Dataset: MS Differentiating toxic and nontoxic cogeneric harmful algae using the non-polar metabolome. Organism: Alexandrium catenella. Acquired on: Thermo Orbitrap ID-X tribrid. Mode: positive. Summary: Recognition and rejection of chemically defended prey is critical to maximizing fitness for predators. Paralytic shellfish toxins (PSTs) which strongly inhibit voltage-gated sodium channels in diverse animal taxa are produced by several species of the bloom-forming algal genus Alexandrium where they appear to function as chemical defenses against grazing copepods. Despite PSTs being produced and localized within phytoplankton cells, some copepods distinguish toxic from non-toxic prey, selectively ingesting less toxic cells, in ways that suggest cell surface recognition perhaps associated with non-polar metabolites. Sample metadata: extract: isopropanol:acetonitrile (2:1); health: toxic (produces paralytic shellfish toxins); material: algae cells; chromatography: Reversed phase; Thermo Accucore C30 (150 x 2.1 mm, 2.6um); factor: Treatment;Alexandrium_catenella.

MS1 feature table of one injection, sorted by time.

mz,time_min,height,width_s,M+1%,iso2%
556.442,2.09,2.6e6,3,30,-
438.379,2.09,2.2e6,6,32,-
394.353,2.09,1.2e6,6,25,-
520.355,2.09,7.8e5,3,32,-
562.402,2.09,6.7e5,3,29,-
350.327,2.09,4.1e5,8,-,-
408.332,2.10,4.0e6,3,20,-
512.416,2.10,2.6e6,3,36,-
641.188,2.10,2.2e6,3,40,12
472.363,2.10,1.9e6,3,29,-
285.290,2.10,1.6e6,4,22,-
436.363,2.10,1.0e6,3,22,-
413.287,2.10,7.7e5,2,-,-
478.410,2.10,6.3e5,3,21,-
616.406,2.10,6.1e5,5,35,-
960.553,2.10,5.4e5,5,61,-
671.272,2.10,5.2e5,3,46,-
701.246,2.11,2.1e6,3,47,11
746.520,2.11,8.1e5,3,43,-
496.421,2.11,6.3e5,4,27,-
702.479,2.11,5.1e5,4,39,-
540.447,2.11,4.7e5,5,32,-
640.180,2.11,4.7e5,3,-,-
663.170,2.11,4.6e5,3,-,-
532.384,2.11,3.9e5,3,-,-
468.389,2.12,2.8e6,3,26,-
626.426,2.12,2.3e6,4,41,7
1063.633,2.12,5.1e5,3,76,-
424.363,2.13,2.5e6,3,28,-
386.378,2.13,1.0e6,3,27,-
452.395,2.13,6.7e5,4,32,-
429.319,2.13,4.9e5,3,-,-
618.380,2.14,1.5e6,3,41,-
380.337,2.14,1.5e6,3,7,-
576.332,2.14,1.1e6,3,36,-
548.301,2.14,9.8e5,3,43,-
408.368,2.14,9.1e5,3,22,-
364.306,2.14,9.0e5,3,-,-
363.311,2.14,8.8e5,3,-,-
632.395,2.14,6.4e5,3,38,-
385.292,2.14,4.7e5,3,-,-
696.468,2.14,4.5e5,3,46,-
932.588,2.14,4.0e5,10,-,-
652.442,2.14,3.9e5,6,-,-
596.416,2.15,3.0e6,3,32,6
856.557,2.15,1.4e6,3,52,15
531.274,2.15,9.1e5,3,35,-
473.779,2.15,6.6e5,3,56,-
696.447,2.15,6.3e5,6,43,-
678.458,2.15,6.2e5,3,39,-
474.778,2.15,5.6e5,3,49,-
660.429,2.15,4.1e5,3,-,-
654.458,2.16,2.3e6,3,37,11
319.284,2.16,1.1e6,3,20,-
978.542,2.16,1.0e6,6,59,-
336.311,2.16,8.1e5,3,-,-
590.351,2.16,7.4e5,3,30,-
960.532,2.16,7.3e5,3,48,-
364.342,2.16,6.9e5,3,-,-
544.384,2.16,4.9e5,3,45,-
718.468,2.17,4.3e6,3,41,11
653.345,2.17,4.3e6,3,43,73
732.484,2.17,2.7e6,3,46,11
480.787,2.17,1.7e6,3,56,-
481.786,2.17,1.5e6,3,63,-
1278.745,2.17,1.2e6,2,68,34
692.473,2.17,1.1e6,3,32,-
1283.701,2.17,9.0e5,3,86,57
675.401,2.17,8.8e5,4,-,-
630.379,2.17,6.8e5,4,45,-
535.321,2.17,5.4e5,3,38,-
530.803,2.17,4.9e5,3,94,-
487.795,2.17,2.1e6,3,51,-
488.794,2.17,2.0e6,3,59,-
374.378,2.17,1.2e6,3,27,-
352.321,2.17,8.7e5,6,25,-
312.363,2.17,8.4e5,3,17,-
790.589,2.17,6.2e5,3,49,-
744.505,2.17,6.1e5,4,55,-
537.811,2.17,5.4e5,4,74,-
598.453,2.17,5.3e5,3,-,-
792.505,2.17,5.1e5,4,47,-
778.489,2.17,4.9e5,3,35,-
538.810,2.17,4.8e5,4,80,-
738.426,2.18,3.4e6,3,43,12
637.305,2.18,1.9e6,3,37,-
702.536,2.18,1.3e6,3,36,-
642.458,2.18,9.8e5,4,41,-
746.563,2.18,8.1e5,4,43,-
868.524,2.18,7.7e5,10,51,14
630.421,2.18,5.1e5,3,49,-
285.290,2.18,4.8e5,3,-,-
644.437,2.18,4.4e5,4,39,-
968.555,2.18,4.4e5,7,58,-
706.489,2.18,4.0e5,2,50,-
980.558,2.19,2.1e6,5,59,-
962.547,2.19,2.0e6,4,60,-
656.452,2.19,1.8e6,3,42,13
964.563,2.19,1.5e6,9,61,22
918.573,2.19,1.0e6,10,67,-
546.400,2.19,6.8e5,3,-,-
353.389,2.19,6.6e5,4,-,-
554.426,2.19,5.2e5,2,20,-
818.542,2.20,2.2e6,11,49,-
640.204,2.20,1.5e6,3,37,12
658.510,2.20,1.3e6,6,34,-
609.198,2.20,8.9e5,3,37,10
967.503,2.20,7.1e5,4,61,-
669.256,2.20,6.1e5,4,51,25
985.513,2.20,5.4e5,4,54,-
674.463,2.20,4.7e5,3,33,-
584.416,2.21,4.3e6,3,33,7
614.484,2.21,1.4e6,3,32,-
623.178,2.21,1.0e6,3,37,15
538.371,2.21,7.0e5,3,29,-
862.568,2.21,5.9e5,14,-,-
615.404,2.21,5.8e5,8,-,-
600.411,2.21,5.5e5,7,48,-
523.374,2.21,4.4e5,3,-,-
311.258,2.21,4.3e5,3,-,-
804.562,2.22,2.9e6,3,54,12
369.384,2.22,1.8e6,3,30,-
570.458,2.22,1.7e6,5,30,-
969.518,2.22,6.0e5,4,53,-
821.561,2.23,8.5e5,13,-,-
832.557,2.23,7.4e5,13,-,-
905.597,2.23,5.2e5,3,30,-
850.568,2.23,4.9e5,12,62,19
928.563,2.23,4.2e5,6,53,-
878.563,2.23,4.1e5,17,-,-
430.389,2.24,2.2e6,3,28,-
526.431,2.24,1.9e6,3,33,-
864.583,2.24,9.0e5,6,-,-
794.503,2.24,8.3e5,3,-,-
788.567,2.24,5.8e5,4,46,-
834.573,2.24,5.8e5,11,-,-
667.461,2.24,5.6e5,6,-,-
774.552,2.25,3.0e6,3,49,10
482.405,2.25,1.9e6,4,25,-
772.521,2.25,1.9e6,3,42,14
1352.845,2.25,1.8e6,3,77,37
1357.800,2.25,1.7e6,3,81,37
821.445,2.25,1.4e6,4,46,12
1380.877,2.25,4.8e5,3,80,54
736.500,2.25,4.7e5,3,45,-
882.609,2.25,4.4e5,4,64,-
607.183,2.25,4.4e5,3,-,-
684.267,2.25,4.4e5,3,46,-
816.490,2.26,3.8e6,7,51,13
803.434,2.26,3.2e6,3,56,-
582.207,2.26,3.1e6,3,41,21
371.101,2.26,2.8e6,3,12,16
680.473,2.26,2.3e6,4,52,9
805.450,2.26,1.8e6,7,-,-
898.604,2.26,1.0e6,3,58,27
694.489,2.26,1.0e6,3,48,-
537.149,2.26,9.3e5,3,27,-
736.479,2.26,7.3e5,3,46,-
372.101,2.26,6.2e5,3,-,-
781.452,2.26,5.4e5,3,68,-
848.587,2.26,5.4e5,3,-,-
798.479,2.27,2.5e6,3,53,-
438.379,2.27,2.0e6,3,-,-
718.489,2.27,6.8e5,3,45,-
691.467,2.27,5.3e5,3,64,-
826.510,2.27,5.1e5,3,57,-
641.144,2.27,4.9e5,3,37,51
612.468,2.27,4.5e5,3,-,-
443.334,2.27,4.0e5,3,-,-
848.631,2.27,3.9e5,3,68,-
636.447,2.28,2.3e6,3,39,-
666.458,2.28,1.4e6,6,-,-
394.353,2.28,1.1e6,3,23,-
801.498,2.28,1.1e6,8,32,-
765.457,2.28,8.1e5,5,41,-
377.326,2.28,7.9e5,3,-,-
804.605,2.28,7.4e5,3,-,-
381.420,2.28,6.7e5,2,-,-
647.441,2.28,6.3e5,3,75,-
669.454,2.28,5.3e5,3,74,-
422.384,2.28,4.3e5,3,-,-
746.520,2.28,4.0e5,4,42,-
532.421,2.29,3.9e6,3,34,-
854.555,2.29,2.3e6,3,54,27
682.489,2.29,9.6e5,4,43,-
732.505,2.29,9.5e5,4,47,-
625.428,2.29,8.3e5,4,78,-
783.552,2.29,6.7e5,3,75,28
487.795,2.29,5.1e5,4,-,-
568.442,2.29,5.1e5,3,-,-
289.216,2.29,4.7e5,3,-,-
782.483,2.29,4.6e5,4,41,-
806.453,2.29,1.1e6,6,-,-
760.578,2.29,7.6e5,3,37,-
862.604,2.29,5.4e5,4,-,-
610.431,2.29,5.2e5,3,-,-
1001.596,2.29,5.1e5,3,58,-
350.326,2.29,4.7e5,3,-,-
786.536,2.29,4.4e5,3,49,-
1008.589,2.30,2.7e6,5,60,19
800.495,2.30,2.5e6,11,-,-
848.588,2.30,1.3e6,3,60,-
716.552,2.30,1.2e6,3,34,-
494.803,2.30,9.5e5,4,62,-
603.415,2.30,8.8e5,3,51,-
581.401,2.30,8.0e5,4,58,-
995.534,2.30,6.3e5,4,60,-
333.300,2.30,6.2e5,3,-,-
940.570,2.30,6.0e5,4,56,32
900.561,2.30,5.1e5,8,71,-
1013.545,2.30,5.0e5,5,62,-
489.296,2.30,4.7e5,3,-,-
1006.573,2.30,4.0e5,9,-,-
772.536,2.31,2.4e6,4,49,-
990.579,2.31,1.8e6,3,60,-
672.526,2.31,1.4e6,3,31,-
502.810,2.31,1.3e6,3,62,-
495.802,2.31,1.2e6,4,59,-
714.390,2.31,1.2e6,3,36,-
818.505,2.31,8.4e5,6,63,-
528.862,2.31,5.7e5,5,41,-
354.337,2.31,5.5e5,8,-,-
832.536,2.31,5.4e5,6,50,-
684.468,2.31,4.7e5,4,53,-
992.594,2.32,1.8e6,7,61,21
820.557,2.32,1.5e6,13,-,-
501.811,2.32,1.5e6,3,69,-
840.539,2.32,1.5e6,4,57,35
784.468,2.32,1.2e6,3,52,15
620.392,2.32,9.3e5,3,31,33
537.375,2.32,7.1e5,3,53,-
936.583,2.32,6.8e5,4,50,-
387.311,2.32,6.1e5,3,-,-
800.531,2.32,5.7e5,7,58,-
834.552,2.32,5.4e5,4,54,-
742.421,2.32,4.9e5,3,-,-
450.379,2.32,4.2e5,3,-,-
1456.936,2.33,2.6e6,3,67,32
847.576,2.33,2.3e6,4,-,-
628.500,2.33,1.7e6,3,37,-
1473.963,2.33,1.7e6,3,90,44
864.620,2.33,1.3e6,3,57,17
427.303,2.33,1.3e6,4,22,-
836.552,2.33,1.1e6,12,59,38
629.347,2.33,8.0e5,3,46,-
559.388,2.33,7.2e5,4,60,-
802.510,2.33,6.3e5,4,50,-
422.348,2.33,6.1e5,3,21,-
1439.910,2.33,5.7e5,3,59,34
816.562,2.33,5.3e5,7,52,-
806.569,2.33,5.0e5,3,-,-
872.589,2.33,4.9e5,2,79,-
896.589,2.33,4.5e5,2,-,-
599.410,2.33,4.3e5,10,-,-
781.584,2.33,4.1e5,2,61,-
624.447,2.34,3.7e6,3,37,7
802.547,2.34,2.6e6,4,47,-
882.525,2.34,1.7e6,3,52,13
860.588,2.34,1.1e6,11,-,-
431.384,2.34,1.0e6,8,28,-
862.604,2.34,8.9e5,9,-,-
968.664,2.34,5.7e5,4,57,-
515.362,2.34,5.6e5,3,75,-
997.550,2.34,5.0e5,10,-,-
898.581,2.34,4.5e5,8,53,-
584.473,2.35,2.0e6,3,36,-
910.640,2.35,1.8e6,4,56,18
706.489,2.35,1.0e6,6,49,-
734.521,2.35,7.2e5,4,59,-
878.599,2.35,7.0e5,12,-,-
880.612,2.35,7.0e5,3,53,-
806.578,2.35,5.4e5,8,-,-
776.531,2.35,4.8e5,4,54,-
802.589,2.35,4.5e5,2,55,-
400.426,2.35,4.5e5,2,-,-
832.593,2.35,4.4e5,2,-,-
540.447,2.36,2.1e6,3,33,-
720.505,2.36,1.1e6,6,-,-
776.510,2.36,4.6e5,5,55,-
923.635,2.37,6.3e5,2,-,-
758.563,2.37,5.8e5,3,-,-
938.671,2.37,5.7e5,3,72,-
980.718,2.38,2.7e6,3,64,23
496.421,2.38,2.1e6,3,25,-
1775.215,2.38,1.7e6,3,108,53
861.589,2.38,1.3e6,4,57,24
952.687,2.38,8.3e5,3,86,-
836.586,2.38,5.7e5,5,39,-
825.567,2.39,1.3e6,4,59,18
714.536,2.39,1.1e6,3,43,-
807.556,2.39,1.1e6,4,79,29
828.526,2.39,1.1e6,3,-,-
843.577,2.39,1.0e6,4,80,22
501.376,2.39,8.0e5,3,-,-
917.554,2.39,6.8e5,4,91,-
897.560,2.39,6.5e5,9,-,-
668.473,2.39,6.3e5,3,49,-
879.601,2.39,5.0e5,7,-,-
846.573,2.40,4.1e6,9,-,-
844.521,2.40,1.6e6,6,59,-
670.510,2.40,1.2e6,3,48,-
452.395,2.40,1.2e6,3,25,-
826.510,2.40,1.1e6,3,49,-
831.466,2.40,1.0e6,4,52,-
722.520,2.40,8.6e5,3,62,-
1010.656,2.40,8.4e5,3,65,-
748.535,2.40,7.9e5,4,42,-
849.476,2.40,7.4e5,4,35,-
1239.843,2.40,6.9e5,3,90,-
748.407,2.40,6.9e5,3,40,45
925.623,2.40,6.6e5,3,-,-
721.508,2.40,5.9e5,6,-,-
819.545,2.40,5.9e5,3,-,-
1015.612,2.40,5.3e5,3,70,-
713.511,2.40,4.2e6,3,38,7
708.543,2.40,3.9e6,3,-,-
848.588,2.40,2.7e6,5,58,14
685.578,2.40,2.5e6,3,-,-
374.307,2.40,1.9e6,3,17,21
815.527,2.40,1.8e6,3,55,-
798.573,2.40,1.7e6,3,45,-
920.586,2.40,1.6e6,3,51,-
864.583,2.40,1.5e6,5,68,16
676.478,2.40,1.5e6,3,37,-
712.515,2.40,1.4e6,3,-,-
427.195,2.40,1.3e6,3,28,-
457.350,2.40,1.3e6,3,36,-
340.394,2.40,9.6e5,3,22,-
631.439,2.40,9.3e5,4,-,-
792.561,2.40,6.9e5,3,46,-
854.576,2.40,6.8e5,3,-,-
675.466,2.40,6.7e5,3,-,-
1360.071,2.40,6.1e5,3,101,-
707.503,2.40,5.6e5,2,-,-
708.505,2.40,5.5e5,3,-,-
863.607,2.40,5.5e5,9,28,-
918.573,2.40,5.1e5,4,-,-
724.500,2.40,4.9e5,4,-,-
940.570,2.40,4.9e5,3,-,-
851.492,2.40,4.8e5,6,60,-
868.524,2.40,4.7e5,3,-,-
357.281,2.40,4.4e5,2,-,-
807.466,2.40,4.3e5,3,-,-
844.558,2.40,4.2e5,3,-,-
834.573,2.40,4.1e5,4,-,-
811.520,2.40,4.1e5,3,-,-
353.266,2.41,4.0e6,3,16,-
703.588,2.41,2.0e6,3,-,-
331.284,2.41,1.7e6,3,16,-
406.329,2.41,1.7e6,4,25,-
896.556,2.41,1.4e6,7,-,-
313.274,2.41,1.3e6,4,19,-
846.536,2.41,1.2e6,4,55,13
683.543,2.41,1.0e6,3,-,-
413.324,2.41,1.0e6,3,-,-
626.484,2.41,9.7e5,5,46,-
828.547,2.41,7.7e5,3,47,45
348.311,2.41,7.1e5,3,-,-
379.263,2.41,4.4e5,3,-,-
533.255,2.41,4.4e5,3,-,-
391.342,2.41,4.2e5,3,-,-
828.526,2.42,1.5e6,3,49,23
338.342,2.42,1.0e6,12,35,-
408.368,2.42,7.5e5,3,-,-
840.539,2.42,7.2e5,5,-,-
845.594,2.42,6.5e5,3,53,-
660.424,2.42,5.9e5,3,-,-
809.572,2.42,5.7e5,3,69,-
582.407,2.42,4.8e5,3,-,-
250.178,2.42,4.0e5,4,-,-
831.545,2.42,3.9e5,6,-,-
583.415,2.43,4.0e6,4,48,7
408.308,2.43,3.6e6,4,24,-
918.609,2.43,3.2e6,8,55,16
822.534,2.43,2.8e6,3,48,10
833.481,2.43,1.9e6,4,50,29
587.413,2.43,9.7e5,2,29,-
654.437,2.43,7.3e5,4,44,-
828.562,2.43,6.6e5,9,50,-
659.392,2.43,5.3e5,3,51,-
827.583,2.43,4.9e5,3,45,-
836.528,2.43,4.2e5,2,-,-
226.180,2.43,4.2e5,7,-,-
565.404,2.43,3.9e5,8,-,-
628.195,2.44,3.4e6,3,38,24
908.661,2.44,3.4e6,3,55,19
902.614,2.44,2.8e6,8,59,20
228.196,2.44,1.4e6,4,-,-
582.458,2.44,1.4e6,3,31,-
643.436,2.44,1.1e6,3,48,-
990.578,2.44,1.1e6,4,69,-
686.542,2.44,1.0e6,3,-,-
812.589,2.44,1.0e6,3,56,-
950.708,2.44,9.9e5,3,74,-
625.425,2.44,9.8e5,8,-,-
732.616,2.44,7.8e5,4,49,-
643.397,2.44,7.2e5,3,45,-
364.342,2.44,6.7e5,3,35,-
740.552,2.44,6.0e5,6,52,-
543.387,2.44,5.6e5,2,-,-
